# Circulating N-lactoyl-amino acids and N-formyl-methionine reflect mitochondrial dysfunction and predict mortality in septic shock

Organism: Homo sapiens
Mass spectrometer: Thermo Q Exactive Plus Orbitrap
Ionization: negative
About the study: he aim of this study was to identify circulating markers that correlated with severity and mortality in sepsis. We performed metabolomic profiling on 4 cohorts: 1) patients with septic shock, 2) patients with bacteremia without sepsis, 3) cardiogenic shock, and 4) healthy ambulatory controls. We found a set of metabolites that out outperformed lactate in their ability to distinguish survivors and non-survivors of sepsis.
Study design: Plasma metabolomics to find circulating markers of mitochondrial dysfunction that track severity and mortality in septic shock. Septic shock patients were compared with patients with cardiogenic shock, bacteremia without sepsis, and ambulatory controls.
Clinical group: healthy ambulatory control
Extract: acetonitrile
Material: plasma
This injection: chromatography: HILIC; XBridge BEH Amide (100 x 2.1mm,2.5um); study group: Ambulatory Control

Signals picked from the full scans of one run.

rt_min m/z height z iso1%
5.08 179.069 1.6e5 - -
5.08 296.135 1.5e5 - -
5.08 263.013 1.5e5 - -
5.08 246.981 1.4e5 - -
5.08 259.013 1.3e5 - -
5.08 328.984 1.1e5 - -
5.08 173.093 9.8e4 - -
5.08 302.155 9.2e4 - -
5.10 133.051 6.3e5 - -
5.10 179.063 5.5e5 - -
5.10 299.099 4.8e5 - -
5.10 237.092 3.9e5 - -
5.10 178.976 3.8e5 - -
5.10 305.119 3.3e5 - -
5.10 305.023 3.3e5 - -
5.10 185.083 3.2e5 - -
5.10 145.062 2.8e5 - -
5.10 112.017 2.4e5 - -
5.10 241.082 2.3e5 - -
5.10 92.039 1.9e5 - -
5.10 185.087 1.9e5 - -
5.10 312.094 1.7e5 - -
5.10 84.009 1.6e5 - -
5.10 216.924 1.4e5 - -
5.10 76.028 1.4e5 - -
5.10 243.055 1.1e5 - -
5.10 118.992 1.1e5 - -
5.10 201.088 9.7e4 - -
5.10 90.030 7.3e4 - -
5.10 157.037 7.1e4 - -
5.12 319.115 4.7e5 - -
5.12 196.073 4.2e5 - -
5.12 112.986 3.4e5 - -
5.12 193.072 3.3e5 - -
5.12 325.135 3.0e5 - -
5.12 217.019 2.8e5 - -
5.12 278.118 2.2e5 - -
5.12 88.040 2.1e5 - -
5.12 216.099 2.0e5 - -
5.12 335.129 1.9e5 - -
5.12 339.141 1.8e5 - -
5.12 111.009 1.5e5 - -
5.12 158.046 1.4e5 - -
5.12 317.130 1.4e5 - -
5.12 327.101 1.3e5 - -
5.12 195.051 1.1e5 - -
5.12 179.030 1.0e5 - -
5.12 114.934 8.2e4 - -
5.14 225.062 5.3e5 - -
5.14 139.051 4.2e5 - -
5.14 171.066 3.6e5 - -
5.14 329.109 2.8e5 - -
5.14 307.084 2.4e5 - -
5.14 70.994 1.4e5 - -
5.14 215.010 1.4e5 - -
5.14 345.161 1.3e5 - -
5.14 71.034 1.2e5 - -
5.14 74.045 8.1e4 - -
5.14 110.025 7.9e4 - -
5.14 217.137 7.7e4 - -
5.14 344.135 6.8e4 - -
5.16 231.082 3.3e5 - -
5.16 81.035 2.6e5 - -
5.16 110.045 2.3e5 - -
5.16 114.992 1.8e5 - -
5.16 99.028 1.6e5 - -
5.16 293.176 1.6e5 - -
5.16 107.042 1.3e5 - -
5.16 264.073 1.3e5 - -
5.16 235.020 1.1e5 - -
5.16 546.172 1.0e5 - -
5.16 94.030 1.0e5 - -
5.16 226.057 9.7e4 - -
5.18 244.094 6.2e5 - -
5.18 76.040 5.7e5 - -
5.18 117.019 4.9e5 - -
5.18 269.088 4.7e5 1 20
5.18 102.047 4.6e5 - -
5.18 112.017 4.2e5 - -
5.18 439.161 4.2e5 - -
5.18 99.046 4.2e5 - -
5.18 156.027 4.1e5 - -
5.18 259.077 3.9e5 - -
5.18 127.001 3.8e5 - -
5.18 559.209 3.8e5 - -
5.18 364.137 3.6e5 - -
5.18 77.016 3.6e5 - -
5.18 261.059 3.6e5 - -
5.18 117.033 3.3e5 - -
5.18 107.035 3.1e5 - -
5.18 120.057 2.9e5 - -
5.18 94.039 2.8e5 - -
5.18 128.005 2.7e5 - -
5.18 275.108 2.6e5 - -
5.18 370.156 2.6e5 - -
5.18 267.079 2.4e5 - -
5.18 190.054 2.3e5 - -
5.18 401.076 2.1e5 - -
5.18 552.192 2.0e5 - -
5.18 86.052 1.9e5 - -
5.18 120.045 1.9e5 - -
5.18 227.079 1.8e5 - -
5.18 152.056 1.7e5 - -
5.18 91.004 1.5e5 - -
5.18 91.059 1.5e5 - -
5.18 186.077 1.3e5 - -
5.18 113.989 1.3e5 - -
5.18 151.059 1.3e5 - -
5.18 277.087 1.1e5 - -
5.18 182.057 9.9e4 - -
5.18 134.036 8.0e4 - -
5.18 311.169 7.1e4 - -
5.20 253.057 4.8e5 - -
5.20 282.085 4.2e5 - -
5.20 407.096 2.4e5 - -
5.20 321.081 1.9e5 - -
5.20 169.070 1.9e5 - -
5.20 153.059 1.9e5 - -
5.20 205.052 1.6e5 - -
5.20 183.061 1.5e5 - -
5.20 313.105 1.3e5 - -
5.20 171.028 1.3e5 - -
5.20 207.051 1.3e5 - -
5.20 201.038 1.2e5 - -
5.20 204.052 1.2e5 - -
5.20 122.025 1.2e5 - -
5.20 130.041 1.2e5 - -
5.20 113.994 1.1e5 - -
5.20 381.150 1.1e5 - -
5.20 144.067 8.9e4 - -
5.20 211.073 8.4e4 - -
5.20 86.001 7.7e4 - -
5.22 547.169 4.0e5 1 24
5.22 315.094 3.9e5 - -
5.22 282.120 2.9e5 - -
5.22 179.135 2.7e5 - -
5.22 321.114 2.6e5 - -
5.22 371.126 2.4e5 - -
5.22 135.034 2.2e5 - -
5.22 288.140 1.9e5 - -
5.22 130.051 1.8e5 - -
5.22 162.041 1.7e5 - -
5.22 215.067 1.7e5 - -
5.22 181.029 1.4e5 - -
5.22 112.040 1.1e5 - -
5.22 215.056 7.4e4 - -
5.24 348.140 5.2e5 - -
5.24 124.002 1.9e5 - -
5.24 558.211 1.6e5 - -
5.24 265.093 1.4e5 - -
5.24 199.171 8.3e4 - -
5.26 145.014 5.6e5 - -
5.26 267.110 5.3e5 - -
5.26 160.089 3.9e5 - -
5.26 353.105 3.5e5 - -
5.26 245.043 2.5e5 - -
5.26 117.929 1.8e5 - -
5.26 283.141 1.4e5 - -
5.26 168.981 1.4e5 - -
5.26 174.041 1.2e5 - -
5.26 123.008 1.2e5 - -
5.26 275.054 8.6e4 - -
5.26 111.031 6.4e4 - -
5.28 547.042 6.3e5 1 17
5.28 112.999 3.8e5 - -
5.28 200.986 3.1e5 - -
5.28 96.960 2.6e5 - -
5.28 87.020 2.6e5 - -
5.28 285.002 1.7e5 - -
5.28 140.010 1.2e5 - -
5.28 83.764 1.2e5 - -
5.28 126.905 1.1e5 - -
5.28 343.995 9.8e4 - -
5.28 172.025 9.5e4 - -
5.28 124.040 9.1e4 - -
5.28 199.007 9.0e4 - -
5.28 141.031 5.5e4 - -
5.28 373.027 4.1e4 - -
5.28 152.047 3.7e4 - -
5.30 266.946 5.2e5 - -
5.30 334.042 3.5e5 - -
5.30 209.067 2.8e5 - -
5.30 373.006 2.2e5 - -
5.30 122.000 2.2e5 - -
5.30 331.054 1.8e5 - -
5.30 333.069 1.4e5 - -
5.30 282.942 1.3e5 - -
5.30 715.070 1.2e5 - -
5.30 359.048 1.1e5 - -
5.30 187.098 1.0e5 - -
5.30 350.061 9.0e4 - -
5.30 152.035 4.2e4 - -
5.30 140.035 3.8e4 - -
5.32 322.083 4.5e5 - -
5.32 737.053 4.2e5 - -
5.32 191.020 3.6e5 - -
5.32 166.948 2.4e5 - -
5.32 328.104 2.4e5 - -
5.32 239.004 1.8e5 - -
5.32 419.067 1.1e5 - -
5.32 356.024 1.0e5 - -
5.32 152.010 9.6e4 - -
5.32 143.108 9.6e4 - -
5.32 136.892 8.0e4 - -
5.32 230.017 7.2e4 - -
5.32 562.052 6.4e4 - -
5.32 84.029 5.8e4 - -
5.32 157.051 5.0e4 - -
5.32 283.030 5.0e4 - -
5.32 123.056 4.6e4 - -
5.32 104.044 3.5e4 - -
5.34 189.003 6.1e5 - -
5.34 224.980 2.5e5 - -
5.34 279.053 2.2e5 - -
5.34 194.906 2.0e5 - -
5.34 331.028 1.5e5 - -
5.34 135.025 1.4e5 - -
5.34 293.069 8.7e4 - -
5.34 569.024 7.7e4 - -
5.34 226.977 7.1e4 - -
5.34 293.115 6.8e4 - -
5.34 139.015 5.6e4 - -
5.34 250.982 5.5e4 - -
5.34 106.041 5.1e4 - -
5.34 128.045 5.0e4 - -
5.34 205.052 3.1e4 - -
5.36 160.062 4.9e5 - -
5.36 157.062 3.8e5 - -
5.36 147.030 2.7e5 - -
5.36 353.010 2.5e5 - -
5.36 116.973 2.4e5 - -
5.36 337.095 2.3e5 - -
5.36 223.020 2.2e5 - -
5.36 343.115 1.6e5 - -
5.36 135.035 1.4e5 - -
5.36 135.035 1.3e5 - -
5.36 181.010 1.1e5 - -
5.36 246.962 7.9e4 - -
5.36 96.970 7.0e4 - -
5.36 137.024 3.7e4 - -
5.38 329.109 3.2e5 - -
5.38 99.007 2.7e5 - -
5.38 118.970 9.8e4 - -
5.38 100.986 4.6e4 - -
5.38 115.051 3.9e4 - -
5.38 204.977 3.6e4 - -
5.38 94.005 3.1e4 - -
5.38 178.072 3.1e4 - -
5.40 253.057 1.2e5 - -
5.40 278.929 1.1e5 - -
5.40 118.051 1.0e5 - -
5.40 141.067 9.6e4 - -
5.40 146.082 9.1e4 - -
5.40 172.958 7.1e4 - -
5.40 138.020 6.6e4 - -
5.42 236.861 4.2e5 - -
5.42 334.839 2.0e5 - -
5.42 123.009 5.4e4 - -
5.42 122.036 3.5e4 - -
5.44 448.847 1.1e5 - -
5.44 95.986 1.0e5 - -
5.44 546.824 7.5e4 - -
5.44 259.130 6.0e4 - -
5.44 352.868 5.9e4 - -
5.44 127.051 5.9e4 - -
5.44 590.813 5.0e4 - -
5.46 289.033 4.6e5 - -
5.46 337.055 4.4e5 - -
5.46 343.075 2.9e5 - -
5.46 134.944 1.2e5 - -
5.46 217.012 1.2e5 - -
5.46 181.072 9.0e4 - -
5.46 435.032 8.6e4 - -
5.46 233.007 7.2e4 - -
5.46 294.960 7.0e4 - -
5.48 336.971 5.2e5 - -
5.48 434.948 3.3e5 - -
5.48 238.994 3.2e5 - -
5.48 187.001 2.9e5 - -
5.48 190.011 2.8e5 - -
5.48 108.013 2.7e5 - -
5.48 90.046 2.6e5 - -
5.48 205.990 2.3e5 - -
5.48 277.033 2.3e5 - -
5.48 132.067 2.0e5 - -
5.48 214.956 1.4e5 - -
5.48 337.928 1.2e5 - -
5.48 212.033 1.2e5 - -
5.48 214.049 1.1e5 - -
5.48 97.965 8.6e4 - -
5.48 296.919 8.4e4 - -
5.48 392.938 7.6e4 - -
5.48 283.054 7.6e4 - -
5.48 158.922 7.4e4 - -
5.48 200.033 6.4e4 - -
5.48 441.052 4.9e4 - -
5.50 335.930 5.9e5 - -
5.50 508.886 5.2e5 1 20
5.50 228.028 4.1e5 - -
5.50 744.854 3.5e5 - -
5.50 784.789 3.3e5 - -
5.50 648.853 2.9e5 - -
5.50 256.948 2.3e5 - -
5.50 187.109 2.0e5 - -
5.50 552.896 1.9e5 - -
5.50 746.852 1.9e5 - -
5.50 158.982 1.7e5 - -
5.50 507.892 1.6e5 - -
5.50 606.864 1.4e5 - -
5.50 532.926 1.3e5 - -
5.50 240.953 1.0e5 - -
5.50 338.969 9.1e4 - -
5.50 690.810 8.6e4 - -
5.50 314.931 6.8e4 - -
5.50 438.905 4.8e4 - -
5.50 110.036 4.7e4 - -
5.52 271.114 6.2e5 1 10
5.52 170.044 5.8e5 - -
5.52 452.902 5.1e5 - -
5.52 277.134 4.1e5 - -
5.52 97.977 3.7e5 - -
5.52 202.080 2.3e5 - -
5.52 144.007 2.0e5 - -
5.52 513.983 1.9e5 - -
5.52 882.766 1.8e5 - -
5.52 776.891 1.6e5 - -
5.52 454.900 1.6e5 - -
5.52 522.894 1.4e5 - -
5.52 323.930 1.4e5 - -
5.52 190.025 1.3e5 - -
5.52 680.912 1.1e5 - -
5.52 481.928 1.1e5 - -
5.52 720.847 1.1e5 - -
5.52 344.969 1.1e5 - -
5.52 884.763 1.1e5 - -
5.52 375.009 9.4e4 - -
5.52 222.048 9.3e4 - -
5.52 534.884 8.7e4 - -
5.52 605.869 7.0e4 - -
5.52 129.092 6.0e4 - -
5.52 122.960 5.8e4 - -
5.52 145.051 5.8e4 - -
5.52 253.093 5.5e4 - -
5.52 980.743 5.0e4 - -
5.52 436.946 4.6e4 - -
5.52 71.878 4.0e4 - -
5.54 172.012 5.7e5 - -
5.54 511.986 5.6e5 - -
5.54 440.949 5.3e5 - -
5.54 316.031 5.2e5 - -
5.54 339.961 4.6e5 - -
5.54 437.938 4.4e5 - -
5.54 268.104 4.4e5 1 12
5.54 514.996 4.1e5 - -
5.54 319.041 4.0e5 - -
5.54 550.878 4.0e5 1 16
5.54 175.012 3.7e5 - -
5.54 191.007 3.6e5 - -
5.54 169.002 3.5e5 - -
5.54 410.998 3.3e5 - -
5.54 678.913 3.3e5 - -
5.54 538.925 3.2e5 - -
5.54 170.033 3.0e5 - -
5.54 92.048 2.9e5 - -
5.54 143.970 2.8e5 - -
5.54 274.124 2.7e5 - -
5.54 289.003 2.7e5 - -
5.54 675.903 2.7e5 - -
5.54 147.017 2.4e5 - -
5.54 612.973 2.4e5 - -
5.54 354.925 2.3e5 - -
5.54 609.962 2.2e5 - -
5.54 326.940 2.2e5 - -
5.54 172.002 2.2e5 - -
5.54 508.975 2.2e5 - -
5.54 187.997 2.2e5 - -
5.54 718.848 2.1e5 - -
5.54 535.915 2.0e5 - -
5.54 93.055 2.0e5 - -
5.54 416.006 2.0e5 - -
5.54 244.994 1.9e5 - -
5.54 620.871 1.9e5 - -
5.54 424.918 1.8e5 - -
5.54 219.038 1.8e5 - -
5.54 442.946 1.8e5 - -
5.54 715.839 1.5e5 - -
5.54 516.993 1.4e5 - -
5.54 421.907 1.4e5 - -
5.54 313.021 1.4e5 - -
5.54 241.984 1.4e5 - -
5.54 842.831 1.3e5 - -
5.54 439.936 1.2e5 - -
5.54 816.824 1.2e5 - -
5.54 341.959 1.1e5 - -
5.54 531.884 1.1e5 - -
5.54 219.052 1.1e5 - -
5.54 446.045 1.0e5 - -
5.54 773.880 1.0e5 - -
5.54 367.966 1.0e5 - -
5.54 582.915 9.8e4 - -
